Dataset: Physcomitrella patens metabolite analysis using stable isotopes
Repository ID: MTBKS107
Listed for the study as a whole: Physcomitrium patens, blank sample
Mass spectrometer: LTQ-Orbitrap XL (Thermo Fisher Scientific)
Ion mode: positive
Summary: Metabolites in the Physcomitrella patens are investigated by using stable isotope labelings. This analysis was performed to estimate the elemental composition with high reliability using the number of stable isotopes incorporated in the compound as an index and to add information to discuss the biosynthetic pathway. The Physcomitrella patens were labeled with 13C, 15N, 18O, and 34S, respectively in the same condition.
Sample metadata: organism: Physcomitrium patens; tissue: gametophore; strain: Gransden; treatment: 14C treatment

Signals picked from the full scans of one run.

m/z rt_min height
275.980 7.22 3.2e4
313.143 7.22 3.0e4
182.985 7.25 1.8e5
172.977 7.29 1.5e5
203.139 7.29 2.9e4
391.284 7.36 1.2e5
230.978 7.36 1.1e5
310.098 7.36 3.8e4
171.149 7.40 1.4e5
309.094 7.44 6.6e4
308.091 7.44 5.3e4
315.148 7.44 3.7e4
314.145 7.48 9.1e4
436.342 7.48 7.1e4
172.956 7.48 3.2e4
231.981 7.48 3.1e4
202.180 7.52 3.0e4
256.129 7.56 5.8e4
241.050 7.60 4.1e4
199.975 7.60 3.8e4
279.970 7.64 4.2e4
236.184 7.76 3.3e4
141.959 7.81 2.2e5
141.959 8.01 2.2e5
118.086 8.47 7.4e4
238.074 8.56 9.2e4
182.985 8.60 2.1e5
277.103 8.77 3.4e4
406.165 9.27 4.3e4
405.162 9.27 4.0e4
182.985 9.36 2.0e5
256.082 9.57 8.4e4
257.085 9.57 5.7e4
182.985 9.70 1.9e5
227.035 9.70 5.7e4
154.119 9.74 9.1e4
196.091 9.78 6.2e4
154.119 9.99 8.4e4
262.172 9.99 6.9e4
191.954 10.04 6.1e4
